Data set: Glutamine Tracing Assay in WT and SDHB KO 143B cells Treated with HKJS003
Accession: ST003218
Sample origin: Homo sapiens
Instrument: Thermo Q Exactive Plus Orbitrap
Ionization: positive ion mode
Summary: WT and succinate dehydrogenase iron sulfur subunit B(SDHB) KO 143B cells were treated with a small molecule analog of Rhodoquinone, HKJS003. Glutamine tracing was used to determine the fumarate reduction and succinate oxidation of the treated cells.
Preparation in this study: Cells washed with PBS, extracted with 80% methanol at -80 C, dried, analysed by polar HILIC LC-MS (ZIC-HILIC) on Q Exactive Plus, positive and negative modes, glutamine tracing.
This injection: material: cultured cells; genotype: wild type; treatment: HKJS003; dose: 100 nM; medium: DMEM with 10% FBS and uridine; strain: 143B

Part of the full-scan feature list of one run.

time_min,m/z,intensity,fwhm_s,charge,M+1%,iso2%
9.14,632.073,4.1e4,11,-,-,-
9.16,625.116,4.6e5,11,1,44,-
9.16,96.081,4.4e5,269,-,-,-
9.16,819.125,3.0e5,9,1,38,-
9.16,141.059,2.6e5,11,-,-,-
9.16,289.977,1.9e5,21,-,-,-
9.16,97.029,1.3e5,11,-,-,-
9.16,255.147,1.1e5,9,-,-,-
9.16,316.056,9.4e4,10,-,-,-
9.16,387.153,8.9e4,11,-,-,-
9.16,841.105,6.8e4,9,-,-,-
9.16,246.110,5.5e4,6,-,-,-
9.16,157.097,5.1e4,195,-,-,-
9.16,163.112,4.5e4,10,-,-,-
9.18,139.052,5.1e5,9,1,9,-
9.18,96.045,3.9e5,17,-,-,-
9.18,168.066,3.4e5,13,-,-,-
9.18,250.130,3.1e5,13,-,-,-
9.18,145.063,2.9e5,11,-,-,-
9.18,189.080,2.6e5,11,-,-,-
9.18,616.046,2.5e5,10,-,-,-
9.18,192.033,2.2e5,17,-,-,-
9.18,251.127,2.0e5,13,-,-,-
9.18,256.144,1.2e5,11,-,-,-
9.18,324.059,1.1e5,14,-,-,-
9.18,169.063,1.1e5,11,-,-,-
9.18,146.027,1.1e5,16,-,-,-
9.18,156.150,9.7e4,32,-,-,-
9.18,109.029,8.7e4,6,-,-,-
9.18,325.043,8.0e4,16,-,-,-
9.18,127.039,7.1e4,10,-,-,-
9.21,126.055,2.1e5,13,-,-,-
9.21,325.056,1.5e5,13,-,-,-
9.21,98.061,1.3e5,13,-,-,-
9.21,656.151,9.4e4,13,-,-,-
9.21,757.089,8.4e4,11,-,-,-
9.21,633.075,7.6e4,17,-,-,-
9.21,127.052,7.2e4,10,-,-,-
9.21,228.171,6.1e4,121,-,-,-
9.21,234.185,4.6e4,9,-,-,-
9.21,180.102,3.9e4,81,-,-,-
9.23,653.147,3.7e5,14,1,51,17
9.23,616.152,1.4e5,11,1,40,-
9.23,350.327,6.9e4,172,-,-,-
9.23,119.084,6.5e4,40,-,-,-
9.23,308.100,3.4e4,9,-,-,-
9.26,630.072,4.7e5,16,1,39,-
9.26,260.053,1.5e5,10,-,-,-
9.26,107.079,8.2e4,47,-,-,-
9.26,426.991,7.4e4,11,-,-,-
9.26,270.136,6.6e4,9,-,-,-
9.26,222.116,5.9e4,36,-,-,-
9.26,74.092,5.9e4,33,-,-,-
9.26,112.051,5.4e4,107,-,-,-
9.26,184.096,5.4e4,16,-,-,-
9.26,646.044,4.6e4,9,-,-,-
9.26,339.264,4.5e4,33,-,-,-
9.28,376.053,1.1e5,10,-,-,-
9.28,283.130,9.3e4,12,-,-,-
9.28,340.028,9.1e4,16,-,-,-
9.28,269.114,4.8e4,12,-,-,-
9.28,214.099,4.7e4,23,-,-,-
9.28,271.133,4.2e4,9,-,-,-
9.28,168.102,3.8e4,33,-,-,-
9.30,276.119,9.5e4,10,-,-,-
9.30,91.055,7.3e4,53,-,-,-
9.30,652.054,6.9e4,10,-,-,-
9.30,284.127,6.0e4,9,-,-,-
9.30,316.101,4.9e4,12,-,-,-
9.30,82.014,4.9e4,19,-,-,-
9.30,186.197,4.1e4,116,-,-,-
9.30,111.044,4.1e4,12,-,-,-
9.33,288.147,2.8e5,14,-,-,-
9.33,279.686,1.6e5,17,2,31,-
9.33,214.969,8.9e4,13,-,-,-
9.33,191.067,7.8e4,14,-,-,-
9.33,235.093,7.1e4,19,-,-,-
9.33,261.078,6.7e4,12,-,-,-
9.33,561.198,6.5e4,9,-,-,-
9.33,154.098,4.8e4,126,-,-,-
9.33,234.108,4.0e4,6,-,-,-
9.35,399.145,5.0e5,13,-,-,-
9.35,231.098,3.3e5,13,-,-,-
9.35,241.031,2.0e5,13,-,-,-
9.35,111.075,7.2e4,19,-,-,-
9.35,401.139,6.5e4,9,-,-,-
9.35,158.081,5.7e4,27,-,-,-
9.35,186.113,5.2e4,36,-,-,-
9.35,209.033,4.6e4,20,-,-,-
9.35,155.107,3.5e4,17,-,-,-
9.35,164.071,3.4e4,7,-,-,-
9.38,275.171,2.5e5,12,-,-,-
9.38,196.010,1.7e5,10,-,-,-
9.38,284.033,1.1e5,12,-,-,-
9.38,347.167,1.0e5,10,-,-,-
9.38,400.142,7.0e4,7,-,-,-
9.38,232.095,6.2e4,10,-,-,-
9.38,89.108,6.1e4,13,-,-,-
9.38,379.075,5.9e4,6,-,-,-
9.38,278.136,5.2e4,10,-,-,-
9.38,256.068,5.1e4,10,-,-,-
9.38,198.007,4.4e4,12,-,-,-
9.38,190.050,4.3e4,10,-,-,-
9.38,138.066,4.1e4,17,-,-,-
9.40,304.138,3.4e5,10,-,-,-
9.40,222.029,1.8e5,13,-,-,-
9.40,156.991,1.6e5,30,-,-,-
9.40,259.129,1.5e5,12,-,-,-
9.40,112.112,1.5e5,12,-,-,-
9.40,283.153,1.5e5,12,-,-,-
9.40,315.095,1.4e5,7,-,-,-
9.40,482.188,1.1e5,9,-,-,-
9.40,280.150,1.1e5,12,-,-,-
9.40,178.059,9.2e4,13,-,-,-
9.40,320.112,8.0e4,6,-,-,-
9.40,274.990,7.6e4,10,-,-,-
9.40,351.064,5.2e4,10,-,-,-
9.40,281.111,5.0e4,7,-,-,-
9.40,518.156,4.6e4,6,-,-,-
9.40,93.045,4.6e4,10,-,-,-
9.40,251.201,4.1e4,12,-,-,-
9.40,402.136,3.9e4,7,-,-,-
9.40,206.154,3.5e4,10,-,-,-
9.40,135.081,3.3e4,10,-,-,-
9.42,204.134,4.4e5,9,1,10,-
9.42,225.173,3.5e5,12,-,-,-
9.42,234.077,3.0e5,10,-,-,-
9.42,129.139,1.9e5,12,-,-,-
9.42,284.172,1.9e5,7,-,-,-
9.42,250.051,1.7e5,9,-,-,-
9.42,303.178,1.6e5,13,-,-,-
9.42,312.178,1.5e5,9,-,-,-
9.42,281.153,1.3e5,10,-,-,-
9.42,176.069,1.1e5,10,-,-,-
9.42,436.075,9.8e4,12,-,-,-
9.42,203.223,6.9e4,7,-,-,-
9.42,157.074,6.4e4,12,-,-,-
9.42,192.088,5.7e4,14,-,-,-
9.42,251.166,5.2e4,7,-,-,-
9.42,220.170,4.3e4,22,-,-,-
9.42,122.007,4.1e4,10,-,-,-
9.42,168.978,3.9e4,37,-,-,-
9.42,193.085,3.7e4,7,-,-,-
9.42,170.081,3.2e4,12,-,-,-
9.45,157.080,3.5e5,14,-,-,-
9.45,335.090,2.6e5,16,-,-,-
9.45,289.162,2.2e5,9,-,-,-
9.45,330.073,2.1e5,13,-,-,-
9.45,253.008,1.4e5,14,-,-,-
9.45,336.087,1.3e5,16,-,-,-
9.45,261.156,1.3e5,13,-,-,-
9.45,228.037,1.2e5,13,-,-,-
9.45,128.954,1.2e5,10,-,-,-
9.45,321.103,1.0e5,10,-,-,-
9.45,282.182,9.3e4,10,-,-,-
9.45,310.188,8.6e4,9,-,-,-
9.45,158.986,6.7e4,27,-,-,-
9.45,326.120,6.0e4,7,-,-,-
9.45,200.165,4.7e4,17,-,-,-
9.45,253.023,4.6e4,9,-,-,-
9.45,208.133,3.5e4,20,-,-,-
9.45,346.047,3.2e4,6,-,-,-
9.47,157.989,1.6e5,20,-,-,-
9.47,156.133,4.2e4,27,-,-,-
9.47,152.074,2.9e4,22,-,-,-
9.50,326.014,8.9e4,6,-,-,-
9.50,363.999,8.0e4,6,-,-,-
9.50,193.134,6.4e4,47,-,-,-
9.50,268.103,6.1e4,13,-,-,-
9.50,183.975,6.0e4,7,-,-,-
9.50,140.986,5.0e4,14,-,-,-
9.52,97.029,1.3e5,13,-,-,-
9.52,221.077,8.9e4,14,-,-,-
9.52,342.017,7.9e4,10,-,-,-
9.52,132.056,4.6e4,40,-,-,-
9.52,82.066,4.3e4,61,-,-,-
9.52,237.185,4.2e4,9,-,-,-
9.52,214.108,3.7e4,16,-,-,-
9.52,220.206,3.7e4,23,-,-,-
9.52,313.321,3.6e4,30,-,-,-
9.52,185.184,3.1e4,9,-,-,-
9.52,106.087,2.9e4,10,-,-,-
9.52,160.133,2.7e4,12,-,-,-
9.55,325.056,1.1e5,12,-,-,-
9.55,357.056,8.5e4,14,-,-,-
9.55,142.027,6.2e4,9,-,-,-
9.55,263.124,6.1e4,12,-,-,-
9.55,324.059,4.6e4,9,-,-,-
9.55,130.154,4.5e4,12,-,-,-
9.55,276.084,4.2e4,10,-,-,-
9.55,113.048,4.1e4,7,-,-,-
9.55,114.055,4.0e4,13,-,-,-
9.55,131.156,4.0e4,17,-,-,-
9.55,167.118,2.8e4,9,-,-,-
9.57,316.101,4.9e4,46,-,-,-
9.57,127.123,2.9e4,12,-,-,-
9.59,209.059,1.9e5,14,-,-,-
9.59,501.950,7.1e4,6,-,-,-
9.59,421.983,5.7e4,10,-,-,-
9.59,163.054,4.8e4,20,-,-,-
9.59,460.825,4.5e4,11,-,-,-
9.59,436.866,4.1e4,10,-,-,-
9.59,234.185,4.0e4,56,-,-,-
9.59,188.129,3.8e4,19,-,-,-
9.59,312.097,3.7e4,7,-,-,-
9.59,456.841,3.6e4,17,-,-,-
9.59,168.066,2.6e4,9,-,-,-
9.62,83.061,5.1e5,9,-,-,-
9.62,357.934,1.4e5,23,-,-,-
9.62,358.876,1.3e5,22,-,-,-
9.62,414.884,1.2e5,20,-,-,-
9.62,380.132,8.3e4,10,-,-,-
9.62,253.093,6.4e4,20,-,-,-
9.62,433.887,5.5e4,11,-,-,-
9.62,248.088,5.1e4,11,-,-,-
9.62,178.036,4.7e4,45,-,-,-
9.62,137.082,4.1e4,39,-,-,-
9.62,133.086,3.7e4,22,-,-,-
9.64,416.861,3.5e5,11,-,-,-
9.64,336.894,2.7e5,16,-,-,-
9.64,338.076,2.7e5,11,-,-,-
9.64,438.843,2.0e5,14,-,-,-
9.64,461.918,1.8e5,11,-,-,-
9.64,140.011,1.2e5,20,-,-,-
9.64,239.070,7.9e4,13,-,-,-
9.64,396.861,6.5e4,16,-,-,-
9.64,141.091,3.6e4,9,-,-,-
9.64,132.066,3.3e4,14,-,-,-
9.66,245.057,5.0e5,16,1,8,-
9.66,88.022,4.5e5,16,-,-,-
9.66,109.029,3.8e5,13,-,-,-
9.66,278.995,3.8e5,16,-,-,-
9.66,134.027,3.7e5,13,-,-,-
9.66,267.065,2.7e5,13,-,-,-
9.66,376.971,2.3e5,16,-,-,-
9.66,283.019,2.2e5,22,-,-,-
9.66,98.985,1.9e5,20,-,-,-
9.66,280.990,1.7e5,16,-,-,-
9.66,321.018,1.2e5,13,-,-,-
9.66,638.928,1.0e5,9,-,-,-
9.66,378.967,1.0e5,14,-,-,-
9.66,310.086,7.5e4,37,-,-,-
9.66,81.034,6.5e4,14,-,-,-
9.66,272.053,4.6e4,17,-,-,-
9.66,476.827,4.2e4,9,-,-,-
9.66,335.932,4.2e4,14,-,-,-
9.66,204.008,3.7e4,14,-,-,-
9.66,107.086,2.6e4,10,-,-,-
9.69,320.021,3.8e5,16,-,-,-
9.69,290.146,2.1e5,11,-,-,-
9.69,306.095,1.9e5,22,-,-,-
9.69,322.016,1.8e5,14,-,-,-
9.69,279.992,1.0e5,13,-,-,-
9.69,309.095,9.3e4,42,-,-,-
9.69,377.969,6.6e4,10,-,-,-
9.69,207.005,5.3e4,9,-,-,-
9.69,475.947,5.0e4,9,-,-,-
9.69,381.952,4.8e4,19,-,-,-
9.69,235.005,4.5e4,9,-,-,-
9.69,261.030,4.2e4,10,-,-,-
9.69,251.185,4.2e4,17,-,-,-
9.69,501.062,3.7e4,7,-,-,-
9.69,476.944,3.2e4,7,-,-,-
9.71,224.072,3.6e5,14,-,-,-
9.71,474.949,7.5e4,14,-,-,-
9.71,398.953,7.4e4,14,-,-,-
9.71,171.005,6.5e4,10,-,-,-
9.71,120.966,5.6e4,23,-,-,-
9.71,267.039,4.5e4,14,-,-,-
9.71,200.128,3.5e4,10,-,-,-
9.74,262.140,2.2e5,13,-,-,-
9.74,146.980,2.0e5,179,-,-,-
9.74,133.125,1.1e5,17,-,-,-
9.74,304.162,1.1e5,13,-,-,-
9.74,160.043,6.6e4,16,-,-,-
9.74,152.082,5.1e4,136,-,-,-
9.74,236.165,3.9e4,55,-,-,-
9.74,178.159,3.5e4,16,-,-,-
9.74,174.113,3.4e4,19,-,-,-
9.74,206.154,3.4e4,37,-,-,-
9.74,158.081,3.0e4,9,-,-,-
9.76,116.098,5.0e4,20,-,-,-
9.76,225.016,4.8e4,14,-,-,-
9.76,139.988,2.9e4,10,-,-,-
9.78,243.027,3.1e5,19,-,-,-
9.78,131.118,2.7e5,22,-,-,-
9.78,297.120,2.2e5,10,-,-,-
9.78,311.110,1.3e5,10,-,-,-
9.78,298.117,1.2e5,13,-,-,-
9.78,256.928,9.0e4,20,-,-,-
9.78,380.858,6.6e4,10,-,-,-
9.78,190.108,6.6e4,153,-,-,-
9.78,130.164,5.6e4,12,-,-,-
9.78,292.103,5.5e4,9,-,-,-
9.78,313.123,5.4e4,9,-,-,-
9.78,118.091,4.8e4,11,-,-,-
9.78,293.099,4.5e4,12,-,-,-
9.78,227.201,3.9e4,79,-,-,-
9.78,379.916,3.7e4,19,-,-,-
9.78,111.044,3.6e4,30,-,-,-
9.78,123.117,3.2e4,25,-,-,-
9.78,377.229,3.1e4,24,-,-,-
9.78,169.097,3.0e4,16,-,-,-
9.78,258.207,2.9e4,26,-,-,-
9.78,155.082,2.6e4,17,-,-,-
9.81,310.113,2.7e5,12,-,-,-
9.81,261.037,1.4e5,19,-,-,-
9.81,219.006,1.0e5,10,-,-,-
9.81,314.127,4.8e4,7,-,-,-
9.81,124.059,4.3e4,35,-,-,-
9.81,279.101,3.7e4,16,-,-,-
9.81,464.085,3.6e4,14,-,-,-
9.81,166.098,3.3e4,13,-,-,-
9.83,273.037,1.9e5,14,-,-,-
9.83,205.082,1.8e5,14,-,-,-
9.83,210.099,1.0e5,14,-,-,-
9.83,313.030,6.5e4,10,-,-,-
9.83,237.185,4.1e4,62,-,-,-
9.83,183.975,3.8e4,16,-,-,-
9.83,200.165,3.6e4,36,-,-,-
9.83,167.118,3.4e4,13,-,-,-
9.83,312.097,3.0e4,12,-,-,-
9.86,237.016,4.9e4,9,-,-,-
9.86,526.432,4.1e4,10,-,-,-
9.86,197.154,3.7e4,13,-,-,-
9.88,276.155,1.7e5,13,-,-,-
9.88,211.096,7.3e4,13,-,-,-
9.88,567.970,5.2e4,16,-,-,-
9.88,232.170,3.7e4,90,-,-,-
9.88,570.458,3.4e4,10,-,-,-
9.90,627.950,1.9e5,14,1,33,25
9.90,97.029,1.2e5,7,-,-,-
9.90,725.927,8.5e4,13,-,-,-
9.90,258.663,7.8e4,17,-,-,-
9.90,184.065,6.6e4,17,-,-,-
9.90,101.060,3.5e4,19,-,-,-
9.90,133.080,3.2e4,36,-,-,-
9.90,165.102,3.2e4,6,-,-,-
9.90,74.076,3.0e4,14,-,-,-
9.90,283.122,3.0e4,10,-,-,-
9.90,163.054,2.9e4,12,-,-,-
9.93,571.000,3.9e5,14,1,34,29
9.93,510.994,3.6e5,14,1,27,-
9.93,553.062,1.5e5,16,1,25,-
9.93,546.999,6.7e4,12,-,-,-
9.93,573.992,6.0e4,13,-,-,-
9.93,532.964,5.7e4,12,-,-,-
9.93,241.216,4.1e4,43,-,-,-
9.95,207.998,9.8e4,16,-,-,-
9.95,259.191,4.2e4,14,-,-,-
9.95,89.037,4.1e4,12,-,-,-
9.95,137.107,4.1e4,125,-,-,-
9.95,114.055,4.1e4,16,-,-,-
9.98,187.013,1.4e5,12,-,-,-
9.98,260.197,7.3e4,14,-,-,-
9.98,205.155,5.7e4,12,-,-,-
9.98,138.066,3.3e4,12,-,-,-
9.98,464.976,3.3e4,6,-,-,-
9.98,182.081,3.1e4,38,-,-,-
9.98,120.091,3.1e4,16,-,-,-
9.98,752.072,3.1e4,7,-,-,-
9.98,97.085,2.9e4,13,-,-,-
10.00,155.129,3.7e5,111,-,-,-
10.00,612.121,3.4e5,14,1,25,-
10.00,567.063,1.9e5,12,-,-,-
10.00,97.029,1.9e5,10,-,-,-
10.00,346.126,6.5e4,10,-,-,-
10.00,105.104,5.7e4,29,-,-,-
10.00,502.987,5.2e4,10,-,-,-
10.00,192.063,5.2e4,9,-,-,-
10.00,292.982,5.1e4,6,-,-,-
10.00,809.012,4.4e4,7,-,-,-
10.00,158.027,4.0e4,9,-,-,-
10.00,560.471,3.3e4,16,-,-,-
10.00,135.081,3.1e4,12,-,-,-
10.00,185.184,3.0e4,19,-,-,-
10.00,149.060,3.0e4,16,-,-,-
10.02,589.045,3.7e5,14,1,19,-
10.02,176.038,2.7e5,12,-,-,-
10.02,134.045,9.0e4,13,-,-,-
10.02,104.104,8.3e4,17,-,-,-
10.02,91.054,5.4e4,17,-,-,-
10.02,130.164,4.8e4,12,-,-,-
10.02,194.077,4.3e4,12,-,-,-
10.02,150.078,4.3e4,16,-,-,-
10.02,244.191,3.6e4,19,-,-,-
10.02,220.170,3.6e4,29,-,-,-
10.02,220.133,2.6e4,17,-,-,-
10.05,191.066,3.3e5,13,-,-,-
10.05,450.068,1.5e5,13,-,-,-
10.05,104.111,9.9e4,13,-,-,-
10.05,222.116,8.3e4,40,-,-,-
10.05,118.091,4.5e4,10,-,-,-
10.05,319.114,3.6e4,7,-,-,-
10.05,172.147,3.2e4,10,-,-,-
10.05,364.171,2.7e4,6,-,-,-
10.07,426.992,1.6e5,14,-,-,-
10.07,294.140,1.3e5,12,-,-,-
10.07,611.027,9.3e4,13,-,-,-
10.07,665.039,5.8e4,13,-,-,-
